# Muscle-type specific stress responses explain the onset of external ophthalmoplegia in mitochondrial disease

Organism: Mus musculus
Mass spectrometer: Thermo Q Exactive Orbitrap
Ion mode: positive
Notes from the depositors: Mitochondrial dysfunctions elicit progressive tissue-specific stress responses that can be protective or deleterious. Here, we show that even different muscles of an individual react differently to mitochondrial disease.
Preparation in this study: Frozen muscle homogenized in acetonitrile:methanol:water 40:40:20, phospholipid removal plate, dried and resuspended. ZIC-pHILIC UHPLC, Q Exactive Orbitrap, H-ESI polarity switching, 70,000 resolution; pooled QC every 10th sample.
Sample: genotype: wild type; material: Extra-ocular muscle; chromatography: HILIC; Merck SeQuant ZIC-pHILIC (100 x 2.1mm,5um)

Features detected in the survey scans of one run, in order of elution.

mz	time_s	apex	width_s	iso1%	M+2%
245.138	143	9.5e5	22	-	-
225.185	143	8.5e5	24	-	-
227.200	143	8.2e5	28	-	-
306.206	143	6.9e5	28	-	-
348.274	143	6.5e5	26	-	-
259.190	143	6.2e5	31	-	-
237.148	143	6.0e5	31	-	-
464.314	143	5.8e5	14	-	-
228.167	143	5.2e5	22	-	-
502.293	143	4.9e5	28	-	-
175.148	143	4.8e5	36	-	-
266.196	143	4.7e5	5	-	-
279.251	143	3.8e5	10	-	-
263.149	143	3.7e5	6	-	-
269.138	143	3.6e5	8	-	-
262.191	144	1.8e6	22	-	-
235.154	144	1.5e6	16	-	-
197.154	144	1.0e6	28	-	-
258.170	144	9.2e5	26	-	-
288.180	144	8.2e5	22	-	-
223.133	144	6.8e5	29	-	-
235.169	144	6.6e5	31	-	-
277.165	144	6.6e5	17	-	-
320.170	144	5.8e5	9	-	-
221.153	144	5.6e5	22	-	-
252.181	144	5.6e5	21	-	-
276.217	144	4.5e5	17	-	-
311.185	144	4.3e5	15	-	-
329.153	144	4.3e5	14	-	-
284.186	144	4.1e5	15	-	-
161.132	144	3.8e5	20	-	-
252.159	145	1.3e6	21	-	-
418.280	145	8.1e5	22	-	-
236.164	145	6.6e5	22	-	-
331.175	145	6.5e5	21	-	-
101.060	145	6.4e5	35	-	-
280.175	145	6.1e5	27	-	-
266.175	145	4.9e5	16	-	-
422.238	145	4.1e5	14	-	-
278.152	146	2.0e6	16	-	-
211.169	146	1.7e6	22	-	-
564.359	146	1.6e6	17	23	-
221.138	146	1.6e6	19	-	-
230.211	146	1.5e6	21	-	-
267.159	146	1.2e6	22	-	-
233.138	146	1.1e6	30	-	-
238.165	146	1.0e6	15	-	-
304.175	146	1.0e6	21	-	-
209.117	146	1.0e6	31	-	-
294.191	146	9.6e5	17	-	-
608.385	146	9.6e5	16	-	-
223.169	146	9.4e5	22	-	-
343.133	146	8.8e5	27	-	-
262.165	146	8.7e5	35	-	-
231.138	146	8.4e5	17	-	-
253.143	146	7.2e5	26	-	-
234.170	146	6.6e5	22	-	-
652.411	146	6.5e5	16	-	-
347.290	146	6.4e5	21	-	-
271.154	146	6.0e5	27	-	-
306.155	146	4.5e5	17	-	-
520.275	146	3.8e5	19	-	-
211.133	148	2.1e6	20	-	-
249.148	148	2.1e6	21	17	-
480.308	148	1.9e6	29	-	-
244.227	148	1.9e6	22	-	-
181.122	148	1.6e6	28	-	-
366.212	148	1.6e6	16	-	-
202.180	148	1.6e6	30	-	-
227.128	148	1.6e6	29	-	-
209.154	148	1.5e6	24	-	-
213.112	148	1.4e6	22	-	-
302.269	148	1.3e6	35	-	-
183.138	148	1.2e6	23	-	-
239.128	148	1.1e6	24	-	-
265.196	148	1.0e6	20	-	-
137.060	148	9.7e5	19	-	-
290.160	148	8.8e5	24	-	-
217.143	148	8.4e5	27	-	-
273.254	148	7.9e5	23	-	-
237.185	148	7.8e5	28	-	-
229.107	148	7.8e5	21	-	-
352.196	148	7.8e5	16	-	-
274.165	148	7.6e5	27	-	-
230.139	148	7.3e5	23	-	-
256.263	148	7.2e5	29	-	-
203.128	148	7.1e5	29	-	-
207.138	148	7.1e5	20	-	-
247.154	148	7.0e5	27	-	-
332.170	148	6.7e5	26	-	-
257.138	148	6.6e5	22	-	-
249.169	148	6.3e5	26	-	-
245.175	148	6.0e5	29	-	-
342.140	148	5.9e5	16	-	-
478.293	148	5.7e5	24	-	-
350.217	148	5.2e5	16	-	-
295.212	148	5.2e5	8	-	-
207.159	148	5.1e5	9	-	-
147.117	148	4.7e5	19	-	-
347.226	148	4.6e5	12	-	-
